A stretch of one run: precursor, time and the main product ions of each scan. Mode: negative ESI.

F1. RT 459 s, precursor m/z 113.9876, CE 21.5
59.0488;30 | 68.9942;999 | 69.9976;966 | 97.9299;614 | 113.9877;190

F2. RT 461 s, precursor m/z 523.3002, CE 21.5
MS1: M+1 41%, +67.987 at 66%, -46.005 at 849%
82.0582;25 | 105.0795;24 | 163.0325;999 | 228.2860;26 | 477.2942;183

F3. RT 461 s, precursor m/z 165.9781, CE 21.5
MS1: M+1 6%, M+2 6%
57.9743;8 | 58.0645;5 | 116.9273;6 | 134.0049;11 | 165.9781;999

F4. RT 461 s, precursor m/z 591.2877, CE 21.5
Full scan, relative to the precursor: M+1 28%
68.9942;115 | 112.9842;999

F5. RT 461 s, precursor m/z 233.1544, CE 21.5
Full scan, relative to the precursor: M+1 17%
52.3981;11 | 67.5216;12 | 70.3649;79 | 124.6522;10 | 160.5851;11 | 221.7659;10 | 233.1543;999

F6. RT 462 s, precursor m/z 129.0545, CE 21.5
60.0081;123 | 71.0442;223 | 71.0492;430 | 71.0526;190 | 84.9375;144 | 84.9837;188 | 85.0280;252 | 99.9244;999 | 100.9248;161 | 129.0543;272

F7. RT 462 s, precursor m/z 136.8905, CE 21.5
93.0332;88 | 128.9853;9 | 136.8906;999

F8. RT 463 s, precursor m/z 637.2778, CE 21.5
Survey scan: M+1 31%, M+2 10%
100.9322;234 | 115.8427;33 | 115.9194;546 | 158.9745;999 | 205.1590;32 | 302.7744;32

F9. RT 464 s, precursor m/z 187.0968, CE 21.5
54.9217;19 | 97.9294;31 | 99.9239;38 | 113.9250;49 | 115.9194;47 | 125.0959;361 | 142.8970;66 | 143.8981;82 | 158.8920;113 | 159.8930;98 | 169.0860;21 | 187.0970;999

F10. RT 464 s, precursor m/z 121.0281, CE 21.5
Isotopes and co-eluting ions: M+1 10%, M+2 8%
69.0050;634 | 121.0282;999

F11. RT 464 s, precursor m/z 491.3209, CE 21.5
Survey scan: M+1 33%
118.0831;13 | 149.9350;17 | 158.9394;14 | 163.0327;127 | 192.9274;14 | 193.9258;49 | 231.2357;12 | 298.8654;35 | 418.7390;15 | 437.0846;14 | 491.3201;999

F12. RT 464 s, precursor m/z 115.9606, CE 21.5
71.0706;79 | 99.9244;999 | 115.9624;45

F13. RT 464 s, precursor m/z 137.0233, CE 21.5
83.0090;101 | 93.0330;999 | 137.0232;890

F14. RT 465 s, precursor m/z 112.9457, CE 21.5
68.9942;999

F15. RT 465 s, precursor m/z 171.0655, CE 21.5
78.0002;97 | 109.0648;189 | 127.0751;999 | 127.1116;156 | 171.0651;465

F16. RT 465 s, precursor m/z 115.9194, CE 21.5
99.9243;119 | 115.9194;999

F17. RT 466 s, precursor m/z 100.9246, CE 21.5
99.9244;252 | 100.9010;6 | 100.9247;251 | 100.9322;999 | 100.9669;7

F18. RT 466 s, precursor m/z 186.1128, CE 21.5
52.9863;35 | 71.0447;79 | 71.0492;107 | 71.0525;78 | 95.8653;43 | 99.9244;50 | 100.9318;42 | 114.1105;41 | 125.0959;426 | 139.8878;93 | 158.8925;196 | 186.1127;999

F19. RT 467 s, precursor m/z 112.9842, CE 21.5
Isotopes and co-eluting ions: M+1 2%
68.9942;999 | 112.9842;97

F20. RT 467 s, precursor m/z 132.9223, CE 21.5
100.9322;110 | 115.9194;999 | 116.9196;51 | 132.9222;194

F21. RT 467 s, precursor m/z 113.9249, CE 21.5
59.0487;5 | 68.9943;222 | 69.9976;211 | 71.0724;23 | 97.9298;126 | 113.9249;999

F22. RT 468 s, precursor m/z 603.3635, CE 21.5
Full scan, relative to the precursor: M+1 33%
163.0326;999 | 163.0528;17 | 165.0285;19 | 180.9791;15 | 203.8737;15 | 311.7541;14 | 397.1901;14 | 496.3477;16 | 603.3673;46

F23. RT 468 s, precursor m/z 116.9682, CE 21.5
70.9413;84 | 99.9244;999 | 100.9245;144

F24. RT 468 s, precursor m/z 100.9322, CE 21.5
99.9244;247 | 100.8961;5 | 100.9029;6 | 100.9247;207 | 100.9322;999 | 100.9648;8

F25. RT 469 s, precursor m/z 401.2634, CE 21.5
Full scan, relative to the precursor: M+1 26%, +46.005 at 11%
70.0980;50 | 147.0555;40 | 162.0239;32 | 163.0325;305 | 199.8504;11 | 201.1758;5 | 283.7813;36 | 356.1566;6 | 373.2686;166 | 401.2632;999

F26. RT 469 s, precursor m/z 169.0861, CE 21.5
71.0489;76 | 97.0642;52 | 125.0594;66 | 125.0958;999 | 169.0860;401

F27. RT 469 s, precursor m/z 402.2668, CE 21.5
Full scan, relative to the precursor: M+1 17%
58.9055;18 | 70.0250;177 | 99.8655;18 | 134.0386;18 | 162.0245;30 | 163.0324;208 | 164.0362;113 | 199.8503;56 | 200.8585;21 | 270.0219;19 | 283.7820;192 | 284.7807;46 | 374.2713;165 | 402.2664;999

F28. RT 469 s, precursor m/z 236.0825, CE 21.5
87.9236;102 | 91.9299;297 | 103.9187;390 | 124.0550;90 | 145.9298;107 | 174.0086;260 | 176.0246;853 | 178.0402;999 | 188.2052;89 | 190.9272;116 | 217.1510;91 | 236.0834;273

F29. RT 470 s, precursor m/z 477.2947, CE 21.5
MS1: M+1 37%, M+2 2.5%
163.0326;999 | 477.2946;38

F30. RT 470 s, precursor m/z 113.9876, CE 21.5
57.0331;22 | 68.9943;999 | 69.9976;777 | 71.9769;23 | 97.9299;558 | 113.9876;165

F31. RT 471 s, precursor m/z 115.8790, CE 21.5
70.2417;166 | 99.9244;999 | 115.8787;53

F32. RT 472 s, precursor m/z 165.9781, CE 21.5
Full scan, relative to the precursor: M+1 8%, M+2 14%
57.9742;10 | 69.0564;6 | 70.0481;58 | 116.0347;6 | 149.0253;7 | 165.9781;999

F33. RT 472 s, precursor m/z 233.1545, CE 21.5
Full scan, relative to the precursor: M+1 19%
83.0487;11 | 188.9420;12 | 215.0202;9 | 233.1542;999

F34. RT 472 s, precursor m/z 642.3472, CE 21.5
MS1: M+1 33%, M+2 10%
100.9321;189 | 115.9192;362 | 129.0194;28 | 158.9745;999 | 221.8658;24 | 280.9528;25 | 367.1148;29 | 397.7713;29 | 403.2021;30 | 472.3363;36

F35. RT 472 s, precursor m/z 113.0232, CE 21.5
59.0488;11 | 68.9651;32 | 68.9942;999

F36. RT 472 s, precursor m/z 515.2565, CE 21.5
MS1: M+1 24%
68.9942;124 | 69.9588;193 | 69.9632;129 | 95.1169;33 | 104.0845;39 | 108.0992;35 | 112.9842;999 | 163.0325;114 | 228.9151;31 | 231.1659;33 | 250.7260;35

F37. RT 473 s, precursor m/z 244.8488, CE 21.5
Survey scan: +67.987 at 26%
74.0116;39 | 99.9243;159 | 180.9884;90 | 199.8506;36 | 200.8582;999 | 216.8460;41 | 224.7385;33

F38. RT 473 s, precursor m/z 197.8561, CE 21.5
71.0462;67 | 71.0510;71 | 71.0543;44 | 97.9299;28 | 99.9247;31 | 197.8559;999

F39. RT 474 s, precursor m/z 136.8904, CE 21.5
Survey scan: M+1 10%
61.9013;9 | 93.0333;99 | 136.8905;999

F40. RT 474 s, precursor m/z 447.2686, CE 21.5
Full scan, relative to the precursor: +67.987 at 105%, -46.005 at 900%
53.0061;197 | 90.0988;217 | 105.8486;202 | 322.3548;250 | 385.1811;284 | 401.2628;999 | 410.9539;258 | 423.6546;257

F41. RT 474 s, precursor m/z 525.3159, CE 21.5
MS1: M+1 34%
72.9908;21 | 103.0804;19 | 162.0245;92 | 163.0326;999 | 243.0968;35 | 253.0810;36 | 253.2172;51 | 271.0909;136 | 422.7187;23

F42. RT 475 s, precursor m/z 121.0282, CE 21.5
94.0286;31 | 100.9249;34 | 121.0282;999

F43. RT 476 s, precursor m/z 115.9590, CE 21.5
70.4770;92 | 99.9244;999 | 115.9580;56

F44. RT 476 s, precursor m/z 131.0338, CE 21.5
78.9272;24 | 85.0643;40 | 87.0435;148 | 98.9377;72 | 99.9244;304 | 113.9249;999 | 131.0334;42

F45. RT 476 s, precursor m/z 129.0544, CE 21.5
71.0465;469 | 71.0508;238 | 71.0541;214 | 84.9373;243 | 84.9837;314 | 85.0282;356 | 99.9246;999 | 129.0543;200

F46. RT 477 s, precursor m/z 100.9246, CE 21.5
99.9244;275 | 100.9247;224 | 100.9322;999 | 100.9638;6

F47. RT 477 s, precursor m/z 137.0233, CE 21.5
93.0330;993 | 121.1015;94 | 137.0234;999

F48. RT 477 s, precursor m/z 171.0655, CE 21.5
56.9454;104 | 109.0648;128 | 127.0752;999 | 171.0658;619

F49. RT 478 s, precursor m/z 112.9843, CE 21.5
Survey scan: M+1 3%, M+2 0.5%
68.9943;999 | 70.4483;13 | 112.9842;90

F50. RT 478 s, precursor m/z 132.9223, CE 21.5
100.9322;98 | 115.9194;999 | 116.9195;42 | 132.9222;199

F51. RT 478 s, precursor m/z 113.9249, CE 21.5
68.9942;234 | 69.9976;189 | 71.0705;19 | 71.0743;9 | 97.9298;110 | 113.9249;999

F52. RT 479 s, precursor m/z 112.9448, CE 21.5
68.9942;999

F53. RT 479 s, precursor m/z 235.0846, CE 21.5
87.9237;323 | 90.1272;282 | 90.9318;828 | 102.9326;279 | 103.9188;747 | 106.9273;361 | 145.0158;999 | 146.9586;854 | 199.8501;612

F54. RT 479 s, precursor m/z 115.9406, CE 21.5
71.0485;61 | 99.9244;999

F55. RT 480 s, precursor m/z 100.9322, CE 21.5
99.9244;234 | 100.8989;8 | 100.9246;207 | 100.9322;999

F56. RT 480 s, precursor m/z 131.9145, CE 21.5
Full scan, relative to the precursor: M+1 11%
70.0949;10 | 70.0990;27 | 99.9244;80 | 100.9322;65 | 115.9194;999

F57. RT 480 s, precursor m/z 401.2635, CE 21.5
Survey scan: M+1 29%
79.9645;26 | 94.9474;26 | 163.0323;320 | 199.8499;69 | 225.1165;29 | 283.7803;196 | 355.2267;48 | 373.2688;166 | 401.2633;999

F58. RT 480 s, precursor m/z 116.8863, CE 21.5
70.9935;91 | 99.9244;999 | 100.9244;160

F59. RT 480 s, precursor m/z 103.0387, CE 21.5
57.0331;761 | 99.9244;307 | 100.9245;999 | 103.0386;400

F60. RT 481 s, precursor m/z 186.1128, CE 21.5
52.0452;45 | 110.9959;39 | 125.0958;639 | 142.8969;159 | 158.8917;174 | 169.0857;46 | 186.1127;999

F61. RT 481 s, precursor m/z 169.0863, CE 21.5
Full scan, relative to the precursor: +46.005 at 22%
68.0410;57 | 71.0439;126 | 71.0490;272 | 71.0523;108 | 97.0645;50 | 125.0588;80 | 125.0958;999 | 125.1582;57 | 138.0349;49 | 169.0861;350

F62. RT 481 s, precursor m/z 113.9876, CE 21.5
59.0486;34 | 68.9943;999 | 69.9976;912 | 97.9299;481 | 113.9875;165

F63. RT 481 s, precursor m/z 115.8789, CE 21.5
99.9244;999 | 115.8776;64

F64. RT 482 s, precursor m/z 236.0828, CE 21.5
87.9239;161 | 88.0912;87 | 91.9299;232 | 103.9188;370 | 145.9296;222 | 146.9387;121 | 174.0087;290 | 176.0241;892 | 178.0402;999 | 193.8387;110 | 236.0823;438

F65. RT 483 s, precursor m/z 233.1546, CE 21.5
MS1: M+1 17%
52.0660;10 | 97.8821;9 | 140.0648;11 | 218.7804;10 | 219.0686;21 | 233.1543;999

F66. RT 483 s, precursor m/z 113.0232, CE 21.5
59.0487;11 | 68.9943;999 | 70.3623;10

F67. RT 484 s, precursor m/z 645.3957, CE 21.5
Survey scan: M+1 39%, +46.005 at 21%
147.0558;21 | 158.9753;25 | 163.0328;203 | 255.2336;30 | 287.1235;147 | 308.0021;22 | 319.0485;19 | 333.1292;67 | 389.1551;156 | 407.1647;120 | 617.3967;31 | 645.3949;999

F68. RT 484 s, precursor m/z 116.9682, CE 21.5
99.9244;999 | 100.9245;157

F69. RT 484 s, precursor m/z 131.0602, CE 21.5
59.0124;32 | 65.0619;23 | 85.0644;44 | 87.0437;147 | 90.8850;22 | 97.9289;22 | 98.9375;60 | 99.9244;349 | 113.9249;999 | 117.8950;23 | 131.0602;421

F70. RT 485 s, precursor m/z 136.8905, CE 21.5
93.0332;104 | 136.8906;999

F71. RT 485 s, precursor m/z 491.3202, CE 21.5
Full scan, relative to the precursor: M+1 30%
149.9360;19 | 192.9274;26 | 193.9259;40 | 278.8822;11 | 286.6914;14 | 295.3021;13 | 297.8672;19 | 298.8652;25 | 342.8578;16 | 491.3202;999

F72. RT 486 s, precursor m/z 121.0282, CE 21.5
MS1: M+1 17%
52.9784;27 | 71.0689;90 | 71.0732;35 | 94.0285;44 | 100.9247;32 | 121.0283;999

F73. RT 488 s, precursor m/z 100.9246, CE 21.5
99.9244;249 | 100.8975;7 | 100.9246;200 | 100.9322;999 | 100.9633;6

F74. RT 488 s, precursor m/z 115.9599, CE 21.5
99.9244;999 | 115.9568;45

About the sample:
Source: Solanum lycopersicum
MS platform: Thermo Q Exactive Plus Orbitrap
Preparation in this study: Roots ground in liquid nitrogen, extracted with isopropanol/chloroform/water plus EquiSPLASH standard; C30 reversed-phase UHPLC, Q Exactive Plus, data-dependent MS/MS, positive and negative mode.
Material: roots
Extract: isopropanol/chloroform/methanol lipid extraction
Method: C30 reversed phase, negative mode
Strain: Moneymaker
Treatment: control (no waterlogging)
Data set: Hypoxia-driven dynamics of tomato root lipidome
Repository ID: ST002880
